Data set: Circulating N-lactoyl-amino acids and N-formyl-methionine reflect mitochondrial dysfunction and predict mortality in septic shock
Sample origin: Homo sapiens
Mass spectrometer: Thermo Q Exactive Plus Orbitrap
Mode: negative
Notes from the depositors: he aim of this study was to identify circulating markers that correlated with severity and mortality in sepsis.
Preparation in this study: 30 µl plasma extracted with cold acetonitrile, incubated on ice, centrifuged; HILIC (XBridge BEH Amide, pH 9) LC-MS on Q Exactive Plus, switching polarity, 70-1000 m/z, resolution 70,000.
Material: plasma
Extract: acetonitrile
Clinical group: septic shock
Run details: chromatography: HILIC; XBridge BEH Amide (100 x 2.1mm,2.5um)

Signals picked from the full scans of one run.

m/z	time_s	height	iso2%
671.239	176	5.5e4	-
511.303	176	4.2e4	-
280.025	176	3.9e4	-
368.087	176	3.7e4	-
638.246	176	3.2e4	-
217.089	176	3.0e4	-
179.959	176	3.0e4	-
162.023	176	2.8e4	-
151.061	178	6.1e5	-
659.233	178	1.8e5	-
212.129	178	9.2e4	-
90.010	178	7.9e4	-
302.042	178	5.5e4	-
152.047	178	5.4e4	-
358.002	178	4.9e4	-
657.253	178	4.7e4	-
760.294	178	3.3e4	-
392.132	178	2.7e4	-
412.134	179	8.1e5	-
119.060	179	8.7e4	-
91.040	179	5.6e4	-
688.259	179	4.7e4	-
466.133	179	4.3e4	-
281.089	179	3.6e4	-
322.063	179	3.4e4	-
300.040	179	3.3e4	-
284.089	180	3.9e5	-
93.010	180	1.5e5	-
320.066	180	1.0e5	-
317.066	180	9.5e4	-
84.029	180	4.8e4	-
341.111	181	8.7e4	-
97.066	181	3.6e4	-
366.093	181	3.6e4	-
233.155	181	3.6e4	-
244.932	181	3.5e4	-
324.095	181	2.8e4	-
147.066	183	2.6e5	-
132.075	183	1.3e5	-
177.041	184	6.2e5	-
124.002	184	2.4e5	-
362.085	184	2.3e5	-
146.966	184	5.8e4	-
120.057	184	5.2e4	-
136.077	184	5.0e4	-
386.070	184	3.7e4	-
301.011	185	6.8e4	-
240.036	185	5.5e4	-
344.208	185	3.1e4	-
423.060	185	2.8e4	-
164.978	185	2.7e4	-
101.981	185	2.6e4	-
246.981	185	2.6e4	-
92.928	188	6.8e5	-
428.106	188	4.3e5	-
91.030	188	2.6e5	-
192.990	188	1.9e5	-
241.995	188	1.3e5	-
194.987	188	6.2e4	-
74.962	188	4.6e4	-
243.992	188	3.6e4	-
77.015	188	2.6e4	-
273.993	189	2.2e5	-
119.947	189	1.0e5	-
303.083	189	8.9e4	-
506.265	189	8.3e4	-
275.989	189	7.2e4	-
135.066	189	6.6e4	-
387.116	189	6.3e4	-
460.104	189	5.8e4	-
239.009	189	5.6e4	-
121.944	189	3.7e4	-
339.051	190	5.6e5	-
197.808	190	4.0e5	-
195.811	190	3.2e5	-
199.805	190	1.8e5	-
220.013	190	1.2e5	-
201.027	190	1.2e5	-
186.056	190	7.5e4	-
195.087	190	7.5e4	-
425.121	190	5.8e4	-
288.922	191	8.0e5	35
154.881	191	3.4e5	-
250.949	191	2.9e5	-
202.072	191	2.2e5	-
252.946	191	2.0e5	-
152.940	191	2.0e5	-
581.241	191	2.0e5	-
448.111	191	1.9e5	36
398.105	191	1.4e5	-
305.128	191	1.0e5	-
158.021	191	1.0e5	-
308.071	191	9.0e4	-
169.834	191	8.8e4	-
154.937	191	6.6e4	-
442.142	191	6.3e4	-
200.031	191	6.1e4	-
142.066	191	4.5e4	-
266.923	191	4.0e4	-
196.976	191	3.8e4	-
